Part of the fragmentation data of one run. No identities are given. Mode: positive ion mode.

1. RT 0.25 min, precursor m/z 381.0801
138.0558:4 160.0732:5 189.0883:4 245.0756:5 365.1042:4 381.0780:100

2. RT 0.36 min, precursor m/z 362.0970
97.0281:46 127.0364:21 145.0511:19 152.9863:15 158.9954:36 161.0283:28 163.0593:17 170.0301:24 170.9961:21 177.0051:26 182.0337:83 189.0065:17 191.0385:100 200.0429:45 201.0047:37 203.0509:14 207.0172:15 213.0054:17 219.0176:55 231.0174:16 237.0284:31 261.0277:90 263.0576:31 272.0616:22 279.0396:100 305.0853:21 321.0468:26 347.0922:19

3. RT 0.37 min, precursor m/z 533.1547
182.0328:19 191.0377:39 200.0439:26 251.0614:5 261.0253:8 263.0594:26 272.0642:51 279.0413:13 281.0693:28 321.0489:14 332.0819:4 344.0857:12 353.0918:40 362.0959:100 363.0645:5 363.0996:10 381.0690:5

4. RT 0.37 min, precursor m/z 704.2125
145.0493:4 163.0600:13 325.1123:5 353.0906:4 362.0971:31 365.1053:100 366.1092:7

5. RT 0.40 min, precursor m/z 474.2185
86.0969:25 116.0667:4 132.0645:5 132.1017:100 134.0443:6 145.0504:6 149.0678:4 152.0587:5 163.0565:10 272.0700:4 427.0690:4

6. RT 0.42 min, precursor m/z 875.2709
362.0965:100 363.0992:7 533.1535:11

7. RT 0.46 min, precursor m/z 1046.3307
325.1121:5 362.0963:100 363.1007:11 365.1051:15 533.1546:52 533.6573:19 534.1575:7

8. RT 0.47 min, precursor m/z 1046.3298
325.1136:7 343.1235:5 362.0969:100 363.1004:9 365.1031:9 533.1530:39 533.6586:13 534.1620:4

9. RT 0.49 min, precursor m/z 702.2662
145.0493:12 163.0599:37 272.0646:10 281.0715:7 325.1130:9 343.1223:4 353.0908:19 362.0959:100 363.0987:6 365.1048:11

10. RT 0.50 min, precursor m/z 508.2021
107.0521:4 120.0804:100 121.0826:6 145.0535:6 149.0608:5 163.0571:6 166.0864:74 167.0865:8 365.1084:13

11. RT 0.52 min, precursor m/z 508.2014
103.0551:5 120.0806:100 121.0837:7 131.0474:5 149.0603:8 166.0865:74 167.0903:7 264.0643:5 365.1037:23

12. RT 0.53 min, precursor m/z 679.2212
337.1051:12 365.1052:100 366.1095:12 367.1071:6

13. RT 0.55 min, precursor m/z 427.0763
98.9754:12 140.9843:10 158.9945:14 170.9976:28 177.0103:9 178.0141:5 182.0297:6 185.0111:10 189.0086:11 191.0422:12 194.9921:8 201.0066:18 207.0144:5 213.0096:7 219.0159:14 220.0199:6 237.0238:13 261.0259:71 262.0280:7 272.0636:16 279.0410:100 321.0450:7 322.0596:8 323.0873:5 324.0269:6 353.0925:6 362.0914:5 365.1100:7

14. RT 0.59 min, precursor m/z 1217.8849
204.0865:5 325.1176:7 343.1263:12 360.1449:7 362.0956:99 363.1022:7 364.1066:8 365.1062:30 366.1320:4 533.1533:100 533.6559:42 534.1561:19 536.0712:6 704.2014:7 704.7133:7 705.2035:6 876.2987:12

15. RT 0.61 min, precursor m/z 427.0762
126.0515:5 142.9994:10 144.9830:4 158.9952:9 170.9967:20 179.9968:5 189.0112:5 195.0178:7 199.0145:4 201.0094:15 203.0244:4 207.0127:4 213.0030:6 219.0185:15 249.0293:4 261.0264:69 279.0384:100 280.0434:16 297.0432:14 302.0527:4 307.0410:6 321.0510:5 322.0477:4 362.0955:13 367.1296:4

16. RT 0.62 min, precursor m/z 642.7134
168.0664:7 191.0404:16 200.0420:18 261.0265:8 263.0634:15 264.0543:8 272.0348:6 272.0627:7 281.0681:16 293.0735:6 321.0464:24 331.0592:8 344.0877:7 353.0948:45 354.0895:7 359.0521:7 362.0957:100 363.1008:10 365.1039:9 382.0591:6 385.0485:8

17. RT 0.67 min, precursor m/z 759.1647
231.0426:7 261.0315:9 262.0276:9 279.0384:41 280.0435:12 291.0366:9 297.0454:7 297.0775:7 321.0486:84 333.0471:13 365.1058:15 367.0664:9 393.0674:11 417.0495:20 419.0420:22 422.0416:8 423.0754:11 435.0583:44 436.0618:12 437.0622:31 457.0974:8 483.1054:100 484.1098:23 543.1282:9 556.9685:7 603.1441:58 604.1450:22 605.1411:8

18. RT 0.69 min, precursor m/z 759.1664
261.0253:51 279.0353:31 280.0432:15 321.0514:44 322.0448:7 347.0126:8 365.0980:9 366.1006:10 373.0755:8 374.0431:8 390.0079:8 417.0407:16 417.0765:12 419.0439:15 435.0584:41 437.0576:17 440.1076:10 441.1164:9 444.0522:8 472.5322:8 483.0985:100 484.1113:22 492.4945:8 525.0893:8 584.5740:7 603.1506:31 604.1526:25 622.0313:7

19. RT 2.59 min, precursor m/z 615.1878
301.0711:16 337.1049:100 338.1071:17

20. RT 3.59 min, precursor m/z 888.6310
120.0806:17 152.1457:7 153.0693:9 183.1500:29 191.1212:26 201.0901:8 211.1449:34 212.1517:8 219.1108:15 221.0976:7 240.1318:7 286.1771:100 287.1807:22 320.1537:7 356.1870:8 366.9452:8 422.7832:8 440.2158:8 551.5620:12 606.2925:8 628.3419:8 767.9179:8 773.3630:8 785.3843:9 832.1450:8 873.6107:8 885.8933:13 886.1559:8

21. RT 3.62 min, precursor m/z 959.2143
183.1506:12 211.1435:22 286.1764:100 287.1776:13 385.2439:5 401.2428:5 830.6372:5 858.3997:11

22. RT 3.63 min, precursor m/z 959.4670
143.1175:4 171.0775:4 183.1472:23 184.1529:4 189.1283:12 211.1441:27 212.1492:8 286.1753:100 287.1782:13 385.2508:6 729.3535:7

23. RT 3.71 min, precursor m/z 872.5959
84.0825:9 115.0917:7 129.1048:13 157.1312:53 183.1482:43 185.1300:16 189.1230:22 204.0904:7 211.1461:43 221.1135:7 244.0925:18 261.1562:7 286.1759:100 287.1838:16 288.1819:8 369.2032:7 385.2451:7 428.2029:13 429.7328:7 497.2415:7 543.7601:8 567.6245:7 673.3388:7 686.3865:8 805.8786:8 815.1655:6 838.7462:7 843.4477:6

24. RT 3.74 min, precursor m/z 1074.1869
189.1184:11 204.0847:6 211.1436:24 212.1478:11 233.0795:6 244.0917:8 286.1771:100 287.1788:12 385.2427:13 498.3572:6 595.2836:7 686.3942:6 706.3732:7 732.8040:6 774.6690:5 845.7378:5 857.4814:6 877.3431:6 902.0757:10 939.7862:9 940.7699:5 941.0973:7 979.1240:15 979.7833:12 980.4781:6 980.5568:7 1012.4479:6 1039.1602:7

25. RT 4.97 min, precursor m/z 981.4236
110.0755:19 115.0846:13 173.1286:15 183.1489:43 198.1228:47 211.1421:63 217.1339:17 226.1168:100 226.1546:35 227.1232:21 245.1290:20 268.1713:15 312.1522:16 323.1780:14 354.1771:18 436.2522:28 453.2522:30 480.3186:15 511.2886:13 519.2764:20 598.3054:17 624.3635:20 629.3207:16 648.4599:23 664.3998:14 678.4001:16 730.4181:14 862.4808:15

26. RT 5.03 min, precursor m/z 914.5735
101.0688:14 110.0701:16 129.1036:18 183.1471:53 198.1213:30 211.1442:33 226.1186:100 226.1527:13 227.1151:17 242.1478:16 245.1316:15 257.1229:17 268.1684:16 282.1790:14 323.1720:17 325.1842:16 339.1964:13 340.1577:14 354.1759:30 436.2582:34 437.2164:17 440.2466:19 453.2390:21 511.2884:21 598.3054:20 624.3756:31 629.3195:13 716.3549:16

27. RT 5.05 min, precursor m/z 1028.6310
115.0862:18 138.0531:28 169.1319:24 183.1491:29 198.1247:22 211.1424:38 226.1189:100 227.1180:17 246.1269:15 268.1634:14 309.1486:16 323.1754:21 324.1796:16 340.1770:17 354.1776:19 355.1719:15 366.1481:13 436.2598:22 453.2432:28 470.2423:17 511.2850:13 566.3129:13 598.3075:25 624.3697:22 677.4032:16 829.4414:14 862.4663:13 946.5284:16

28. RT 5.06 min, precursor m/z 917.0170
110.0707:16 129.1006:12 136.0741:12 169.1323:16 183.1482:42 197.1257:12 198.1222:20 200.1390:17 211.1437:46 217.1333:14 226.1179:100 245.1277:21 323.1718:23 325.1935:12 327.1660:13 339.2007:15 354.1794:20 356.1928:12 436.2558:17 448.2326:11 453.2500:16 507.2250:16 511.2859:22 598.3027:12 624.3670:28 640.3783:14 697.3682:18 753.4428:13

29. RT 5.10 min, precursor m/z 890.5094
136.0793:23 169.1333:30 183.1479:39 203.1209:16 211.1434:55 217.1338:18 226.1185:100 227.1056:31 228.1337:15 243.1473:32 257.1204:18 261.1236:18 268.1637:22 299.1699:17 323.1692:20 324.1840:17 340.1557:20 341.1740:18 354.1887:19 365.2008:19 436.2504:28 453.2350:16 507.2258:20 511.2899:23 515.7620:16 578.2959:22 624.3721:18 698.3529:21

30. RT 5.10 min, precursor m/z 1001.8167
115.0848:14 129.1012:15 183.1478:68 197.1269:25 198.1251:21 211.1433:50 212.1459:13 217.1305:19 226.1190:100 227.1064:13 228.1273:17 233.1264:13 268.1605:13 280.1627:13 323.1709:33 327.1631:16 339.2064:12 340.1894:15 354.1784:24 396.2248:13 410.2335:13 422.2360:14 436.2560:25 440.2535:14 453.2471:14 511.2839:25 598.2954:29 624.3648:19

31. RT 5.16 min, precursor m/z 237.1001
107.0680:4 115.9646:5 117.0220:4 145.0159:3 155.9849:5 164.8681:4 165.0092:4 170.8613:4 183.0661:8 184.0716:3 201.0807:8 202.0435:3 202.0857:4 219.0914:18 220.0938:7 223.0627:3 237.1003:100

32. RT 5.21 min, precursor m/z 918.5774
169.1350:14 183.1507:43 198.1237:29 203.1181:22 211.1442:47 212.1395:15 217.1370:19 226.1177:100 228.1319:13 233.1343:22 245.1312:13 246.1348:12 268.1264:18 323.1718:26 324.1700:15 354.1786:18 365.2093:13 408.2213:13 436.2559:23 453.2426:13 470.2435:19 507.2218:16 511.2860:22 534.3124:13 624.3801:12 663.4004:16 698.3608:12 813.4464:15

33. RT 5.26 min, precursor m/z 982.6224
110.0709:13 115.0888:30 183.1472:36 198.1307:13 203.1207:12 211.1425:38 218.1368:12 226.1169:100 226.1588:11 323.2046:13 327.1742:15 340.1617:17 367.2281:15 379.1701:15 388.1673:16 425.2490:16 426.2358:19 436.2558:22 446.2233:12 453.2437:33 470.2514:12 493.2677:13 509.3104:12 549.3360:12 552.3300:21 624.3667:12 697.3714:16 740.3946:12

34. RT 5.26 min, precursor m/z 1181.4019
101.0727:28 169.0979:16 169.1363:25 181.0972:15 183.1487:30 211.1438:58 226.1174:100 226.1494:18 227.1167:16 261.1254:22 268.1651:23 280.1656:17 308.1943:14 323.1654:26 327.1696:27 354.1739:24 367.2323:22 410.2408:17 436.2519:33 453.2473:25 511.2799:17 549.3310:18 598.3068:16 624.3793:28 711.4182:14 777.4639:14 1059.6116:16 1144.6443:19

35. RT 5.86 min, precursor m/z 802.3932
84.0493:6 97.0972:5 120.0867:6 140.0610:5 152.0704:5 154.9318:4 169.1376:6 188.1166:5 220.0361:34 221.0432:7 234.9547:4 268.0539:9 294.0729:5 312.9150:4 328.3126:5 337.2736:100 338.2770:31 435.0308:5 460.8703:5 478.3059:9 507.9102:5 556.3027:22 602.7869:5 622.0273:5 627.1303:4 642.9771:4 661.3651:5 712.6686:4

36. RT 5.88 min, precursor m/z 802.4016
175.1533:4 220.0366:10 268.0629:7 269.0287:5 297.0305:6 300.9209:5 326.8532:5 337.2741:100 338.2776:27 339.2775:9 341.1831:6 343.9812:4 376.8698:4 383.4169:4 437.1853:7 448.1089:6 466.1196:5 523.2003:4 556.3074:7 557.3032:6 586.3195:10 617.6782:4 641.3535:4 658.5212:4 675.7759:4 701.8452:5 766.3846:5

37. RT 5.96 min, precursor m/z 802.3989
81.0690:4 122.0624:7 134.0677:4 140.0683:17 152.0683:34 206.0999:7 220.0378:18 224.9889:4 337.2720:100 338.2789:23 382.3063:4 538.2919:27 539.2894:8 556.3014:86 557.3066:33 558.3115:6 568.2902:6 586.3102:16 588.3530:4 604.3202:11 625.0259:4 748.3472:4 766.3615:6 784.3859:6 802.3980:14

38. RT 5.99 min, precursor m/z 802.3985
80.0520:5 121.1014:7 122.0581:6 140.0728:7 152.0724:11 170.0771:10 188.0898:7 220.0402:15 250.0494:4 294.0713:5 295.0755:4 324.0836:5 337.2734:100 338.2764:12 538.2904:22 539.2985:6 556.3071:70 557.3028:21 558.3079:4 569.2979:5 586.3079:11 604.3345:6 739.6749:6 784.3854:5

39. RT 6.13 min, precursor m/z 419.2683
211.0995:11 229.1109:10 247.1216:55 248.1211:7 265.1320:100 266.1354:17 283.1413:16

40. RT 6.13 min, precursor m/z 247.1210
107.0698:10 111.9785:15 133.0345:12 139.9974:12 141.0014:13 143.0643:18 147.0092:11 149.0119:15 165.0382:10 165.0904:10 166.0930:13 169.0296:12 191.0543:15 194.1178:11 205.0052:13 208.9492:11 211.0970:63 215.0195:12 219.0157:12 229.0688:12 229.1080:22 230.1153:15 247.1200:100

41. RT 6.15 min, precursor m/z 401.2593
105.0353:6 133.9740:8 149.9873:7 187.0476:5 198.9832:5 205.0001:6 211.0990:9 216.0611:7 229.1126:30 237.0480:5 247.1230:40 248.1279:5 254.9646:7 255.1134:6 255.9789:8 257.0188:8 260.0124:6 265.1318:100 266.1398:13 267.0492:6 267.1405:7 283.1443:22 293.9973:6 307.9810:7 341.2526:6 343.2006:6 385.2883:7 399.3074:8

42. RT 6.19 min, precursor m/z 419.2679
111.1209:4 137.9898:5 187.0730:6 199.9985:5 209.0776:5 211.0983:14 221.9823:4 229.0421:4 229.1092:9 234.9318:5 243.0442:4 247.1213:71 265.0893:5 265.1308:100 283.1474:18 294.0023:7 297.9904:7 298.1632:6 312.1004:6 320.9051:4 327.1563:4 330.1707:5 334.0549:5 345.0900:5 379.0153:4 381.2809:5 415.9797:5 419.2638:7

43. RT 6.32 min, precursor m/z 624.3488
477.9893:6 540.0082:12 558.0161:6 622.0281:100

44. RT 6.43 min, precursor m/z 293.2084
98.9878:9 112.0264:7 116.0605:6 119.0014:6 131.0022:32 145.0993:6 149.0105:27 151.0192:7 156.0359:7 165.1267:6 167.0228:21 168.0241:10 172.0325:5 185.0307:5 191.0204:6 193.0729:9 202.1860:5 208.8490:5 213.0273:6 220.1762:5 223.0466:22 239.1324:26 253.8916:5 257.1456:27 257.2084:18 275.1532:100 276.1506:15 277.1913:5

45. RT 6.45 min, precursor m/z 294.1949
84.9693:5 93.1081:5 95.0912:6 98.9782:5 112.9913:8 116.8551:6 121.0346:5 131.0000:21 132.0023:7 134.9944:7 135.1181:5 149.0099:39 150.0148:7 159.0945:5 167.0224:34 183.1734:7 185.0343:7 208.9429:6 223.0482:18 224.0513:5 227.0369:5 239.1326:23 240.1269:5 257.1443:45 257.2113:10 275.1526:100 276.1657:13 279.1385:5

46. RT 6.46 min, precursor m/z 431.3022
90.0167:5 103.0229:5 112.0284:30 113.0330:6 131.0012:28 149.0119:42 167.0224:66 171.0155:5 183.1745:9 185.0342:7 191.0211:8 203.1127:22 223.0492:93 224.0581:10 239.1354:12 257.1431:14 257.2107:14 275.1509:100 276.1547:18 293.1624:37 294.1924:31 294.6955:7 313.1689:6 331.1819:51 332.1824:9 349.1904:81 350.1961:18 367.1977:5

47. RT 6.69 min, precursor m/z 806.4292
135.0710:4 140.0709:5 152.0700:7 220.0406:5 250.0410:8 258.9362:6 285.2733:5 294.0705:9 310.3087:5 341.3062:100 341.4060:8 342.3048:29 407.0635:4 454.8228:4 482.3270:6 486.2878:4 542.3179:21 543.3262:8 560.3350:88 561.3361:33 562.3785:6 572.3316:6 590.3468:10 608.3433:10 720.9747:4 770.4099:5 771.4301:5 806.4332:7

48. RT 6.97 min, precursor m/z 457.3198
239.1322:11 257.1419:22 275.1528:100 276.1551:14 277.1851:7 293.1630:50 294.1665:5 311.1717:7

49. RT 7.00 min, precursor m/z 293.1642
239.1305:22 257.1430:33 258.1446:7 275.1524:100 276.1599:11 293.1635:50

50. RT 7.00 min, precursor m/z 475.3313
239.1302:12 257.1445:15 258.1520:6 275.1536:100 276.1587:10 293.1619:45 294.1643:6

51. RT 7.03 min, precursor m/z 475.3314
239.1306:9 257.1414:20 275.1529:100 276.1582:12 293.1622:34 294.1651:5

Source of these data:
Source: Homo sapiens
Mass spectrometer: maXis
Clinical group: healthy
Extract: methanol-water (4:1)
Material: breast milk
Method: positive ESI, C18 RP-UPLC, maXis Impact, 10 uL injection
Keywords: breast milk, GNPS, SEED CMI
